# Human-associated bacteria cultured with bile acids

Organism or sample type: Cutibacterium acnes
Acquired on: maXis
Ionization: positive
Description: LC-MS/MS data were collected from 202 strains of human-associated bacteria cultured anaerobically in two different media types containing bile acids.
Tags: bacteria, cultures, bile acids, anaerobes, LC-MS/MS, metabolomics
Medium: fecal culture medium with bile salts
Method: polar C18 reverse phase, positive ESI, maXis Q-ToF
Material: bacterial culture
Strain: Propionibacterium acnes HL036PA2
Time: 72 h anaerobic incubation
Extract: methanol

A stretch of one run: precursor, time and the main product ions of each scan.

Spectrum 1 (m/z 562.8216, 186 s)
strong (>30%): 171.148 342.182 344.181 455.262 472.295
medium (5-30%): 118.088 199.112 245.125 358.209 427.276

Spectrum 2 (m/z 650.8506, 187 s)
strong (>30%): 201.123 230.114 300.191
medium (5-30%): 173.128 213.088 231.116 337.223 365.218 594.326 609.339

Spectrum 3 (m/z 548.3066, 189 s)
strong (>30%): 86.096 143.117 226.119 264.136 322.189 339.204 355.161 435.271 454.227
medium (5-30%): 136.079

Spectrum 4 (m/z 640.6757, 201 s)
strong (>30%): 136.075 181.098 292.129
medium (5-30%): 86.096 147.042 202.085 231.173 275.099 500.293 640.676

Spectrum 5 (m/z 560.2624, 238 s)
strong (>30%): 560.263
weak (<5%): 337.250 506.226 507.240 524.248 542.251 554.251 557.260 558.211 558.243

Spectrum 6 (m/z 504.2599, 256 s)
strong (>30%): 504.261
medium (5-30%): 253.875 258.093 272.918 302.136 396.344 478.889 486.262 487.249 502.310

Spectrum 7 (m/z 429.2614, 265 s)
strong (>30%): 429.264
medium (5-30%): 157.099 170.102 192.938 221.011 223.086 298.226 310.887 317.910 336.859

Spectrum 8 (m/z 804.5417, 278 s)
strong (>30%): 804.545
medium (5-30%): 120.081 133.982 136.074 217.131 481.820 510.737 574.826 599.213 736.485

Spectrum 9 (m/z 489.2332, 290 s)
strong (>30%): 80.947 431.284 432.279 447.244 453.250 465.259 483.265
medium (5-30%): 82.945 428.217 454.269

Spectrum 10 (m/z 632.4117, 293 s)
strong (>30%): 355.263
medium (5-30%): 356.267 357.270 373.273 374.276 431.277 447.242 465.252 466.258
weak (<5%): 483.263

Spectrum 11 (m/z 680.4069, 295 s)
strong (>30%): 355.260 356.268
medium (5-30%): 373.275 419.760 428.764 429.272 431.264 447.244 465.263 632.409

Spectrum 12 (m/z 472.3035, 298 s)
strong (>30%): 431.276 432.274 472.310
medium (5-30%): 199.150 271.125 355.259 357.263 418.257 437.238 449.275

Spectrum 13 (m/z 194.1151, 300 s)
strong (>30%): 107.049 135.046
medium (5-30%): 79.052 84.958 87.047 117.936 118.044 136.049 158.057 194.115

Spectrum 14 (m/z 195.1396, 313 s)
strong (>30%): 107.049 135.044
medium (5-30%): 83.927 108.053 112.933 113.069 136.045 149.046 161.957
weak (<5%): 109.958

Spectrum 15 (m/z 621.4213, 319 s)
strong (>30%): 477.991 540.006 558.015
medium (5-30%): 289.942 413.980 415.981 455.992 475.998 541.003 602.027

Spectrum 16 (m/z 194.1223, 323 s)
strong (>30%): 107.049 135.044
medium (5-30%): 79.053 108.996 121.102 124.000 137.162 165.106

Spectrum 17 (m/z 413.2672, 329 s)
strong (>30%): 413.267
medium (5-30%): 80.947 119.086 135.079 179.031 189.013 251.911 335.187 345.844 351.146

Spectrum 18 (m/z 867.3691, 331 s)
strong (>30%): 453.168
medium (5-30%): 454.171 455.164
weak (<5%): 100.948 129.065 253.080 267.157 339.188 437.232 576.343

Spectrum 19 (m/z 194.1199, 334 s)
strong (>30%): 107.049 135.043
medium (5-30%): 79.055 95.049 105.073 113.944 122.021 133.067 136.049 194.118

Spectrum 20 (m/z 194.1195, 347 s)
strong (>30%): 135.044
medium (5-30%): 105.072 107.051 108.051 109.028 111.012 122.084 136.048 182.938
weak (<5%): 136.961

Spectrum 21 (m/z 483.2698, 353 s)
strong (>30%): 437.263
medium (5-30%): 419.248 438.267 439.269
weak (<5%): 150.092 175.150 179.143 328.166 384.346 420.254

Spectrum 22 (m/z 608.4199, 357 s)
strong (>30%): 357.278 358.283 449.257
medium (5-30%): 431.248 467.270
weak (<5%): 147.119 261.188 275.200 340.266 403.764

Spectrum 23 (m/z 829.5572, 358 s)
strong (>30%): 437.194 437.265
medium (5-30%): 184.074 415.279 416.286 438.199 438.265 829.552
weak (<5%): 435.245 437.129

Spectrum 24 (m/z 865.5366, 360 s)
strong (>30%): 473.242
medium (5-30%): 80.948 82.945 437.264 474.243 475.237
weak (<5%): 155.122 476.235 795.396 823.547

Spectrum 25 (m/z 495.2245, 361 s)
strong (>30%): 437.265
medium (5-30%): 125.097 324.154 337.138 358.985 413.230 433.304 438.258 455.259 493.219

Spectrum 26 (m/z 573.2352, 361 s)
strong (>30%): 437.263
medium (5-30%): 81.073 286.095 379.242 415.279 438.272 439.264 440.268 455.276 456.271

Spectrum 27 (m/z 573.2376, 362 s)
strong (>30%): 437.262
medium (5-30%): 120.080 128.064 253.907 416.276 434.281 438.273 442.176 486.846 531.178

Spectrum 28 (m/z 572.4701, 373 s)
strong (>30%): 572.471
medium (5-30%): 120.006 128.955 190.925 199.042 218.097 425.288 437.189 437.267 569.338

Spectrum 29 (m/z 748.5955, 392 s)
strong (>30%): 184.073
medium (5-30%): 138.055 185.078 200.953 264.272 322.999 336.925 342.773 404.928
weak (<5%): 293.874

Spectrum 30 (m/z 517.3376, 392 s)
strong (>30%): 517.337
medium (5-30%): 158.963 191.071 224.881 289.142 311.286 451.214 459.335 460.335 481.356
